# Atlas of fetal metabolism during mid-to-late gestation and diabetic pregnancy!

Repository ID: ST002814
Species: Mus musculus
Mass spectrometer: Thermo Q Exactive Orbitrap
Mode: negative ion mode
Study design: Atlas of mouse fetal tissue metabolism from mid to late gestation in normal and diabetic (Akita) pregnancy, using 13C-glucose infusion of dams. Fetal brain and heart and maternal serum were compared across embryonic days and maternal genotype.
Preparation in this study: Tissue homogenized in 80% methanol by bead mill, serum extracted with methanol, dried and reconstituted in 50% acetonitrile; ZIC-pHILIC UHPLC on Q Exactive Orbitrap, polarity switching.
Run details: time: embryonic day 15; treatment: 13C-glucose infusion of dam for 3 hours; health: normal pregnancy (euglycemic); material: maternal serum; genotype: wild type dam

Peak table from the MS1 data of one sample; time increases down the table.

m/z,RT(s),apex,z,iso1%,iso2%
241.964,771,1.6e4,-,-,-
398.206,771,1.5e4,-,-,-
355.206,771,1.5e4,-,-,-
379.907,771,1.4e4,-,-,-
225.075,771,1.3e4,-,-,-
137.990,771,1.3e4,-,-,-
112.936,774,1.5e5,-,-,-
209.101,774,1.4e5,1,7,-
276.931,774,1.3e5,-,-,-
196.975,774,3.5e4,-,-,-
249.093,774,2.8e4,-,-,-
242.960,774,2.7e4,-,-,-
285.096,774,2.6e4,-,-,-
293.083,774,2.0e4,-,-,-
315.065,774,1.7e4,-,-,-
302.927,778,2.0e4,-,-,-
200.950,778,1.2e4,-,-,-
160.968,781,2.9e4,-,-,-
236.909,781,1.4e4,-,-,-
198.953,784,2.1e5,-,-,-
197.956,784,5.7e4,-,-,-
184.986,784,4.1e4,-,-,-
257.924,784,3.9e4,-,-,-
164.982,784,3.8e4,-,-,-
259.920,784,2.4e4,-,-,-
221.935,784,1.4e4,-,-,-
94.991,788,1.6e5,-,-,-
219.939,788,3.1e4,-,-,-
264.942,788,1.6e4,-,-,-
278.928,788,1.5e4,-,-,-
220.935,791,1.2e5,-,-,-
297.916,791,4.0e4,-,-,-
300.902,791,1.9e4,-,-,-
410.040,791,1.3e4,-,-,-
254.981,794,1.5e5,1,8,-
183.027,794,9.3e4,-,-,-
275.934,794,3.4e4,-,-,-
288.986,794,2.2e4,-,-,-
163.986,794,2.2e4,-,-,-
286.012,794,2.0e4,-,-,-
238.986,794,1.9e4,-,-,-
270.976,794,1.6e4,-,-,-
400.859,794,1.5e4,-,-,-
182.897,798,1.2e5,-,-,-
320.895,798,6.5e4,-,-,-
184.893,798,3.7e4,-,-,-
260.928,798,3.3e4,-,-,-
280.902,798,3.2e4,-,-,-
319.898,798,1.8e4,-,-,-
298.912,801,1.5e5,-,-,-
260.917,801,1.5e4,-,-,-
277.930,805,2.3e4,-,-,-
360.868,805,1.6e4,-,-,-
378.878,805,1.4e4,-,-,-
300.909,805,1.4e4,-,-,-
182.935,808,1.3e5,-,-,-
398.871,808,2.3e4,-,-,-
94.969,808,2.2e4,-,-,-
183.003,808,2.1e4,-,-,-
299.912,812,2.5e4,-,-,-
321.894,816,1.4e4,-,-,-
94.991,819,2.2e5,-,-,-
260.873,819,1.7e5,-,-,-
118.941,819,6.1e4,-,-,-
420.805,819,3.6e4,-,-,-
198.908,819,2.3e4,-,-,-
276.847,819,2.0e4,-,-,-
358.836,819,2.0e4,-,-,-
337.897,819,1.7e4,-,-,-
442.787,819,1.7e4,-,-,-
135.943,819,1.6e4,-,-,-
342.864,819,1.5e4,-,-,-
471.959,819,1.4e4,-,-,-
398.823,823,1.2e5,-,-,-
282.855,823,5.1e4,-,-,-
358.879,823,3.3e4,-,-,-
335.901,823,2.3e4,-,-,-
358.849,823,2.0e4,-,-,-
378.842,823,1.8e4,-,-,-
322.847,823,1.5e4,-,-,-
234.913,823,1.3e4,-,-,-
252.923,826,4.4e4,-,-,-
380.831,826,1.8e4,-,-,-
336.897,829,7.7e4,-,-,-
185.029,829,3.1e4,-,-,-
272.882,829,2.6e4,-,-,-
270.007,829,2.5e4,-,-,-
340.839,833,1.6e5,-,-,-
158.924,833,1.1e5,-,-,-
174.946,833,1.0e5,-,-,-
362.821,833,5.4e4,-,-,-
438.815,833,2.1e4,-,-,-
384.802,833,1.7e4,-,-,-
486.943,833,1.5e4,-,-,-
320.861,833,1.4e4,-,-,-
356.813,833,1.4e4,-,-,-
198.966,833,1.2e4,-,-,-
182.937,847,1.1e5,-,-,-
182.991,847,1.0e5,-,-,-
184.934,847,3.4e4,-,-,-
411.088,847,1.9e4,-,-,-
191.088,847,1.3e4,-,-,-
183.027,851,1.1e5,-,-,-
184.951,851,3.0e4,-,-,-
94.969,851,2.1e4,-,-,-
325.183,851,1.9e4,-,-,-
167.056,854,5.6e4,-,-,-
184.988,854,3.6e4,-,-,-
311.168,854,2.2e4,-,-,-
182.989,858,1.1e5,-,-,-
307.994,858,1.4e4,-,-,-
496.835,858,1.3e4,-,-,-
168.049,861,4.7e4,-,-,-
510.873,861,1.3e4,-,-,-
194.939,865,4.5e4,-,-,-
182.997,865,3.6e4,-,-,-
388.890,865,1.7e4,-,-,-
484.877,865,1.5e4,-,-,-
232.924,868,6.7e4,-,-,-
236.920,868,2.2e4,-,-,-
343.062,871,1.9e4,-,-,-
330.912,871,1.7e4,-,-,-
310.901,871,1.6e4,-,-,-
94.976,871,1.2e4,-,-,-
184.931,875,3.6e4,-,-,-
215.046,879,1.3e4,-,-,-
94.982,879,1.3e4,-,-,-
196.928,882,3.0e4,-,-,-
408.889,882,2.3e4,-,-,-
174.916,882,2.1e4,-,-,-
208.933,882,1.3e4,-,-,-
182.896,886,8.4e4,-,-,-
316.044,886,1.7e4,-,-,-
293.977,886,1.4e4,-,-,-
94.991,889,4.0e5,-,-,-
430.872,892,2.6e4,-,-,-
214.938,892,1.6e4,-,-,-
94.982,892,1.4e4,-,-,-
266.010,892,1.3e4,-,-,-
328.924,896,2.6e5,1,15,-
406.901,896,1.5e5,1,21,-
250.036,896,9.1e4,-,-,-
154.946,896,8.0e4,-,-,-
174.953,896,4.1e4,-,-,-
185.026,896,3.6e4,-,-,-
120.011,896,3.2e4,-,-,-
372.913,896,1.4e4,-,-,-
234.925,896,1.3e4,-,-,-
183.030,899,1.1e5,-,-,-
173.956,899,6.5e4,-,-,-
170.995,899,5.7e4,-,-,-
416.831,899,2.6e4,-,-,-
330.858,899,1.8e4,-,-,-
392.862,903,7.0e4,1,22,-
184.989,903,3.3e4,-,-,-
270.892,903,2.0e4,-,-,-
198.948,903,1.7e4,-,-,-
156.947,903,1.5e4,-,-,-
492.861,903,1.4e4,-,-,-
330.921,907,2.4e4,-,-,-
182.982,907,2.1e4,-,-,-
312.902,907,2.0e4,-,-,-
352.895,910,2.5e4,-,-,-
354.903,910,1.7e4,-,-,-
232.936,910,1.6e4,-,-,-
250.947,914,3.0e5,-,-,-
172.969,914,2.5e5,-,-,-
314.885,914,1.7e5,-,-,-
154.958,914,5.9e4,-,-,-
436.825,914,2.9e4,-,-,-
252.943,914,2.3e4,-,-,-
292.915,914,1.5e4,-,-,-
173.969,914,1.4e4,-,-,-
392.833,914,1.4e4,-,-,-
206.045,917,1.1e5,-,-,-
332.895,917,6.5e4,-,-,-
251.946,917,3.4e4,-,-,-
154.971,917,2.2e4,-,-,-
209.089,917,1.3e4,-,-,-
79.955,917,1.3e4,-,-,-
254.918,921,2.3e5,-,-,-
182.898,921,1.1e5,-,-,-
414.843,921,6.0e4,1,27,-
356.865,921,1.8e4,-,-,-
316.881,921,1.5e4,-,-,-
276.925,921,1.3e4,-,-,-
235.952,924,2.2e4,-,-,-
256.915,924,1.5e4,-,-,-
183.026,927,8.6e4,-,-,-
315.884,927,2.9e4,-,-,-
255.918,927,2.2e4,-,-,-
95.003,927,1.7e4,-,-,-
232.948,927,1.6e4,-,-,-
258.902,927,1.4e4,-,-,-
294.910,931,5.6e4,-,-,-
290.028,931,5.2e4,-,-,-
360.887,931,2.6e4,-,-,-
498.825,931,2.6e4,-,-,-
240.889,931,2.0e4,-,-,-
114.950,931,1.9e4,-,-,-
234.931,931,1.8e4,-,-,-
220.886,931,1.6e4,-,-,-
336.867,935,7.0e4,-,-,-
160.948,935,3.3e4,-,-,-
182.980,935,2.7e4,-,-,-
156.954,935,2.6e4,-,-,-
194.951,938,1.4e5,-,-,-
354.877,938,1.1e5,-,-,-
520.807,938,4.0e4,1,25,-
156.065,938,1.5e4,-,-,-
182.939,942,4.1e4,-,-,-
370.851,942,2.4e4,-,-,-
420.852,942,2.0e4,-,-,-
254.930,942,1.6e4,-,-,-
156.951,942,1.6e4,-,-,-
536.781,942,1.4e4,-,-,-
158.943,945,8.7e4,-,-,-
376.859,945,8.5e4,1,20,12
460.841,945,3.8e4,-,-,-
272.018,945,3.4e4,-,-,-
542.789,945,1.9e4,-,-,-
326.850,945,1.3e4,-,-,-
498.797,945,1.2e4,-,-,-
204.912,948,2.2e5,-,-,-
276.900,948,3.4e4,-,-,-
72.968,948,2.5e4,-,-,-
176.940,948,2.2e4,-,-,-
476.816,948,2.0e4,-,-,-
206.910,948,1.7e4,-,-,-
280.881,948,1.7e4,-,-,-
356.000,948,1.7e4,-,-,-
386.845,948,1.6e4,-,-,-
282.910,948,1.6e4,-,-,-
312.882,948,1.5e4,-,-,-
118.007,948,1.4e4,-,-,-
246.903,948,1.2e4,-,-,-
244.905,952,1.6e5,-,-,-
224.915,952,9.3e4,-,-,-
312.010,952,7.5e4,-,-,-
377.981,952,5.7e4,-,-,-
234.944,952,5.2e4,-,-,-
288.895,952,3.3e4,-,-,-
342.872,952,3.3e4,-,-,-
260.922,952,3.0e4,-,-,-
442.830,952,2.8e4,-,-,-
343.869,952,2.7e4,-,-,-
316.892,952,2.7e4,-,-,-
365.864,952,2.7e4,-,-,-
320.890,952,2.7e4,-,-,-
396.850,952,2.4e4,-,-,-
290.887,952,2.3e4,-,-,-
548.793,952,1.9e4,-,-,-
486.820,952,1.4e4,-,-,-
384.841,952,1.3e4,-,-,-
310.877,955,1.5e5,-,-,-
350.869,955,1.1e5,-,-,-
182.956,955,8.9e4,-,-,-
264.907,955,7.9e4,-,-,-
370.871,955,5.9e4,-,-,-
429.836,955,4.7e4,-,-,-
300.916,955,4.4e4,-,-,-
330.879,955,4.3e4,-,-,-
482.822,955,4.3e4,-,-,-
448.835,955,4.2e4,-,-,-
426.854,955,3.8e4,-,-,-
385.860,955,2.8e4,-,-,-
417.974,955,2.5e4,-,-,-
382.864,955,2.2e4,-,-,-
182.936,959,1.4e5,-,-,-
456.833,959,5.6e4,-,-,-
421.849,959,5.3e4,-,-,-
436.843,959,5.1e4,-,-,-
318.887,959,4.5e4,-,-,-
388.863,959,4.4e4,-,-,-
522.803,959,4.2e4,-,-,-
434.854,959,4.1e4,-,-,-
353.887,959,3.5e4,-,-,-
432.857,959,3.2e4,-,-,-
500.823,959,2.5e4,-,-,-
483.945,959,2.0e4,-,-,-
611.953,959,1.6e4,-,-,-
373.883,962,9.8e4,-,-,-
505.832,962,8.3e4,-,-,-
417.860,962,8.0e4,-,-,-
366.884,962,6.2e4,-,-,-
406.869,962,4.5e4,-,-,-
94.982,962,2.0e4,-,-,-
558.814,966,6.5e4,-,-,-
452.850,966,6.4e4,-,-,-
538.819,966,5.2e4,-,-,-
101.979,966,4.0e4,-,-,-
707.767,969,1.3e5,-,-,-
100.980,969,1.3e5,-,-,-
82.973,969,1.1e5,-,-,-
855.722,969,7.9e4,-,-,-
772.243,969,7.4e4,-,-,-
184.893,969,4.5e4,-,-,-
791.736,973,1.9e5,-,-,-
134.984,973,1.7e5,-,-,-
732.090,973,1.2e5,-,-,-
182.955,973,9.5e4,-,-,-
950.684,973,9.3e4,-,-,-
160.963,973,8.2e4,-,-,-
100.973,976,4.4e5,-,-,-
200.956,976,2.9e5,-,-,-
767.410,976,1.9e5,-,-,-
754.079,976,1.5e5,-,-,-
182.898,976,1.4e5,-,-,-
983.668,976,1.1e5,-,-,-
860.042,976,1.1e5,-,-,-
782.073,976,9.7e4,-,-,-
178.974,976,6.2e4,-,-,-
101.010,980,4.3e5,-,-,-
738.753,980,4.0e5,-,-,-
771.740,980,3.7e5,-,-,-
908.703,980,3.4e5,-,-,-
334.961,980,2.1e5,-,-,-
844.717,980,2.0e5,-,-,-
140.994,980,2.0e5,-,-,-
897.700,980,1.9e5,-,-,-
683.436,980,1.7e5,-,-,-
184.938,980,1.7e5,-,-,-
100.988,980,1.6e5,-,-,-
166.948,980,1.6e5,-,-,-
789.400,980,1.6e5,-,-,-
185.035,980,1.5e5,-,-,-
228.897,980,1.5e5,-,-,-
400.952,980,1.5e5,-,-,-
202.951,980,1.3e5,-,-,-
99.041,980,1.3e5,-,-,-
321.913,980,1.1e5,-,-,-
438.863,980,9.4e4,-,-,-
100.969,980,8.2e4,-,-,-
643.794,980,8.0e4,-,-,-
825.224,980,7.3e4,-,-,-
292.907,980,6.9e4,-,-,-
652.786,983,4.5e5,-,-,-
453.848,983,4.4e5,-,-,-
183.982,983,4.3e5,-,-,-
632.789,983,4.2e5,-,-,-
293.919,983,3.8e5,-,-,-
654.785,983,3.7e5,-,-,-
147.961,983,3.7e5,-,-,-
100.987,983,3.5e5,-,-,-
359.890,983,3.4e5,-,-,-
526.825,983,3.3e5,-,-,-
204.969,983,3.3e5,-,-,-
166.933,983,3.2e5,-,-,-
166.899,983,3.0e5,-,-,-
182.987,983,2.9e5,-,-,-
303.908,983,2.8e5,-,-,-
270.941,983,2.6e5,-,-,-
389.876,983,2.5e5,-,-,-
190.953,983,2.5e5,-,-,-
462.866,983,2.4e5,-,-,-
383.887,983,2.2e5,-,-,-
164.977,983,2.2e5,-,-,-
877.704,983,2.2e5,-,-,-
167.011,983,2.2e5,-,-,-
131.966,983,1.9e5,-,-,-
100.998,983,1.9e5,-,-,-
166.949,983,1.9e5,-,-,-
270.978,983,1.9e5,-,-,-
666.278,983,1.8e5,-,-,-
180.959,983,1.8e5,-,-,-
696.773,983,1.7e5,-,-,-
758.750,983,1.6e5,-,-,-
760.749,983,1.6e5,-,-,-
296.918,983,1.6e5,-,-,-
332.900,983,1.5e5,-,-,-
613.295,983,1.4e5,-,-,-
205.005,983,1.4e5,-,-,-
970.677,983,1.4e5,-,-,-
560.314,983,1.2e5,-,-,-
489.851,983,1.2e5,-,-,-
168.971,983,1.1e5,-,-,-
568.830,983,1.1e5,-,-,-
306.920,983,1.1e5,-,-,-
362.890,983,1.1e5,-,-,-
144.928,983,9.4e4,-,-,-
91.637,983,9.3e4,-,-,-
402.882,983,8.7e4,-,-,-
143.990,983,8.6e4,-,-,-
180.925,983,8.1e4,-,-,-
537.830,983,7.7e4,-,-,-
166.970,983,7.0e4,-,-,-
248.996,983,6.7e4,-,-,-
242.946,983,6.2e4,-,-,-
79.863,983,5.3e4,-,-,-
188.945,986,4.2e5,-,-,-
122.970,986,3.7e5,-,-,-
590.812,986,3.6e5,-,-,-
294.920,986,3.2e5,-,-,-
294.959,986,2.8e5,-,-,-
295.039,986,2.7e5,-,-,-
124.000,986,2.6e5,-,-,-
294.916,986,2.5e5,-,-,-
802.737,986,2.4e5,-,-,-
256.926,986,2.3e5,-,-,-
250.939,986,2.3e5,-,-,-
